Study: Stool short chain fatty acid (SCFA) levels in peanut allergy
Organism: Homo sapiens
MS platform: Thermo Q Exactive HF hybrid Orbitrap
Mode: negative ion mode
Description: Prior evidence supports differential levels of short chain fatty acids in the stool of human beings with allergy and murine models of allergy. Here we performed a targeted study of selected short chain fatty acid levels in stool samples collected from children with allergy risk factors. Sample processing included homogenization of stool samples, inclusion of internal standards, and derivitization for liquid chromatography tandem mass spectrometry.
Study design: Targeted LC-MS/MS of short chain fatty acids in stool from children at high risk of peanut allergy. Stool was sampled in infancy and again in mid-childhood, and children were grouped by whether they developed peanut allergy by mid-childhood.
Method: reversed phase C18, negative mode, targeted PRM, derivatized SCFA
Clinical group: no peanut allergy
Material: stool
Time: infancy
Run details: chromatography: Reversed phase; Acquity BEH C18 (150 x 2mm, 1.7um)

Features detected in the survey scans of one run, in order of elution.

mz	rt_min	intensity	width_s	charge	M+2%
178.9932	9.53	1.7e4	3	-	-
240.0613	9.53	2.4e4	2	-	-
235.9918	9.53	1.8e4	3	-	-
235.0202	9.53	1.6e4	6	-	-
219.0450	9.53	1.3e4	5	-	-
180.8126	9.53	7.0e3	3	-	-
343.8678	9.54	1.6e4	1	-	-
229.8744	9.54	1.4e4	3	-	-
164.9282	9.54	1.4e4	10	-	-
247.0201	9.54	1.2e4	49	-	-
368.8903	9.54	1.2e4	2	-	-
246.1642	9.54	1.0e4	6	-	-
236.9994	9.54	1.5e4	2	-	-
241.8923	9.54	1.2e4	84	-	-
258.9164	9.54	1.1e4	58	-	-
162.8384	9.54	8.2e3	10	-	-
354.9842	9.54	1.4e4	67	-	-
279.9551	9.54	1.2e4	60	-	-
224.9214	9.54	1.0e4	37	-	-
265.0310	9.54	8.8e3	20	-	-
207.8776	9.54	6.9e3	6	-	-
234.7618	9.55	2.2e4	3	-	-
273.9188	9.55	1.1e4	36	-	-
187.0184	9.55	1.1e4	42	-	-
247.9240	9.55	1.0e4	26	-	-
228.9637	9.55	9.5e3	8	-	-
174.9258	9.55	9.5e3	7	-	-
234.9344	9.55	8.5e3	11	-	-
262.9945	9.55	9.9e3	2	-	-
176.9516	9.55	7.6e3	9	-	-
209.9188	9.55	7.6e3	14	-	-
208.0726	9.55	6.2e3	2	-	-
312.1369	9.56	2.0e4	3	-	-
421.0913	9.56	1.1e4	2	-	-
213.1040	9.56	9.8e3	13	-	-
160.8413	9.56	9.4e3	4	-	-
174.9142	9.56	8.9e3	7	-	-
440.9992	9.56	8.8e3	2	-	-
173.0814	9.56	5.7e3	2	-	-
174.9969	9.56	1.0e4	8	-	-
166.0139	9.56	8.1e3	13	-	-
251.0514	9.56	7.7e3	30	-	-
236.9795	9.56	7.5e3	3	-	-
187.0384	9.56	6.7e3	2	-	-
236.7592	9.56	6.5e3	2	-	-
227.0112	9.56	6.5e3	3	-	-
175.9682	9.56	6.3e3	3	-	-
266.1312	9.57	2.5e4	2	-	-
235.8618	9.57	1.8e4	7	-	-
469.2275	9.57	1.4e4	3	-	-
321.0383	9.57	8.6e3	28	-	-
251.0151	9.57	1.0e4	39	-	-
227.1289	9.58	1.5e4	4	-	-
347.0122	9.58	9.9e3	3	-	-
262.9948	9.58	9.4e3	2	-	-
219.8454	9.58	8.0e3	7	-	-
285.0372	9.59	1.0e4	48	-	-
174.9983	9.59	7.7e3	2	-	-
242.8749	9.59	7.1e3	6	-	-
180.8992	9.59	6.4e3	4	-	-
151.0393	9.60	1.6e4	20	-	-
166.9263	9.60	1.1e4	17	-	-
236.0679	9.60	7.5e3	1	-	-
365.0448	9.60	7.3e3	13	-	-
249.0159	9.60	7.0e3	5	-	-
455.0153	9.60	6.2e3	3	-	-
375.0293	9.60	5.6e3	6	-	-
230.9884	9.60	7.0e3	6	-	-
187.8884	9.61	9.5e3	52	-	-
374.0145	9.61	9.1e3	30	-	-
367.0404	9.61	6.8e3	10	-	-
171.0657	9.61	6.3e3	3	-	-
226.9180	9.61	5.8e3	2	-	-
343.0030	9.61	5.6e3	3	-	-
171.9802	9.61	2.0e4	3	-	-
262.9944	9.61	7.5e3	4	-	-
304.9178	9.61	7.3e3	7	-	-
187.9415	9.61	6.9e3	12	-	-
333.8988	9.61	6.8e3	6	-	-
425.0261	9.61	6.2e3	2	-	-
185.0064	9.62	5.4e3	3	-	-
318.8754	9.62	5.4e3	3	-	-
208.0726	9.62	7.3e3	6	-	-
173.0814	9.62	5.9e3	3	-	-
342.0080	9.63	5.7e3	3	-	-
393.0201	9.63	6.9e3	8	-	-
245.0047	9.63	6.4e3	2	-	-
281.0260	9.63	6.3e3	2	-	-
243.9472	9.64	8.6e3	12	-	-
187.8732	9.64	7.2e3	7	-	-
347.0135	9.64	7.1e3	2	-	-
156.8941	9.64	1.1e4	62	-	-
269.0023	9.64	7.3e3	14	-	-
449.2765	9.64	6.8e3	1	-	-
161.8934	9.64	6.3e3	3	-	-
249.0193	9.64	5.9e3	3	-	-
262.9952	9.65	7.5e3	2	-	-
343.9066	9.65	5.7e3	3	-	-
437.2765	9.65	1.7e4	15	-	-
235.9906	9.65	1.7e4	9	-	-
345.0184	9.65	6.8e3	2	-	-
207.9844	9.65	6.3e3	17	-	-
234.9838	9.65	5.9e3	4	-	-
377.0248	9.65	7.4e3	8	-	-
335.0542	9.66	1.0e4	47	-	-
153.8679	9.66	6.6e3	6	-	-
443.0169	9.66	7.0e3	3	-	-
226.9008	9.66	6.0e3	2	-	-
229.9012	9.66	5.9e3	3	-	-
329.0073	9.67	6.7e3	4	-	-
318.0929	9.67	2.1e4	3	-	-
190.9934	9.67	1.8e4	14	-	-
403.8791	9.67	6.2e3	2	-	-
409.0513	9.67	6.0e3	2	-	-
245.0218	9.67	6.0e3	2	-	-
208.9842	9.67	5.9e3	2	-	-
227.9669	9.67	5.8e3	5	-	-
309.1000	9.68	2.5e4	3	-	-
286.9765	9.68	1.6e4	8	-	-
333.0549	9.68	7.8e3	18	-	-
262.9941	9.68	7.1e3	4	-	-
476.1101	9.68	6.9e3	1	-	-
171.0657	9.68	5.6e3	2	-	-
315.0742	9.68	1.6e4	3	-	-
186.9291	9.68	6.5e3	1	-	-
248.0802	9.68	6.4e3	2	-	-
329.0436	9.68	5.9e3	2	-	-
440.1334	9.69	1.6e4	3	-	-
393.0201	9.69	8.7e3	10	-	-
219.8454	9.69	8.5e3	3	-	-
406.9972	9.69	6.8e3	6	-	-
362.9417	9.69	7.5e3	8	-	-
277.0114	9.69	7.0e3	6	-	-
217.8539	9.69	5.6e3	3	-	-
195.0067	9.69	6.3e3	4	-	-
375.2396	9.70	8.0e3	3	-	-
286.9128	9.70	6.7e3	1	-	-
301.0321	9.70	6.1e3	2	-	-
192.8901	9.70	5.4e3	2	-	-
379.0044	9.70	7.7e3	15	-	-
425.0263	9.70	7.4e3	8	-	-
160.8414	9.70	7.2e3	5	-	-
226.9180	9.70	6.6e3	3	-	-
383.0518	9.70	6.5e3	9	-	-
219.0086	9.70	5.2e3	1	-	-
162.0190	9.71	1.0e4	50	-	-
302.8995	9.71	8.9e3	42	-	-
304.9178	9.71	7.7e3	4	-	-
228.9637	9.71	7.3e3	3	-	-
258.0656	9.71	6.4e3	2	-	-
350.8591	9.71	5.9e3	3	-	-
235.8620	9.72	1.7e4	7	-	-
431.2294	9.72	1.2e4	2	-	-
174.9975	9.72	1.2e4	5	-	-
174.9145	9.72	7.4e3	5	-	-
183.0048	9.72	5.3e3	3	-	-
229.9011	9.72	7.9e3	2	-	-
427.0218	9.72	7.3e3	5	-	-
349.0303	9.72	6.3e3	7	-	-
175.9682	9.72	5.9e3	3	-	-
261.0170	9.73	1.6e4	13	-	-
180.8992	9.73	5.9e3	5	-	-
290.9917	9.73	9.0e3	12	-	-
196.9546	9.73	7.2e3	5	-	-
197.0028	9.73	6.9e3	5	-	-
234.1583	9.73	6.6e3	10	-	-
398.9906	9.73	6.5e3	2	-	-
227.9668	9.73	5.5e3	3	-	-
193.0382	9.74	9.5e3	3	-	-
228.0183	9.74	9.3e3	2	-	-
174.9259	9.74	6.5e3	2	-	-
431.0330	9.74	5.7e3	1	-	-
230.9886	9.74	5.6e3	3	-	-
337.0139	9.74	2.2e4	45	-	-
222.9111	9.74	5.4e3	3	-	-
304.9144	9.74	8.9e3	21	-	-
329.0075	9.74	7.8e3	21	-	-
161.8934	9.74	7.7e3	4	-	-
382.9954	9.74	7.0e3	7	-	-
443.0169	9.74	6.8e3	7	-	-
352.9884	9.74	6.1e3	3	-	-
249.0193	9.74	5.7e3	2	-	-
298.8878	9.75	7.6e3	13	-	-
226.9008	9.75	5.6e3	4	-	-
495.0296	9.75	8.6e3	15	-	-
426.1429	9.75	7.3e3	1	-	-
445.0127	9.75	6.7e3	3	-	-
184.8952	9.75	6.2e3	5	-	-
259.8564	9.75	6.0e3	2	-	-
411.0468	9.76	7.7e3	10	-	-
233.9469	9.76	7.3e3	6	-	-
208.0727	9.76	6.0e3	3	-	-
235.9909	9.76	1.8e4	12	-	-
235.8639	9.76	8.8e3	3	-	-
477.0388	9.76	7.5e3	8	-	-
251.0316	9.76	6.9e3	8	-	-
153.8679	9.76	6.8e3	5	-	-
176.9516	9.77	8.3e3	4	-	-
162.8385	9.77	7.0e3	3	-	-
185.0274	9.77	7.6e3	17	-	-
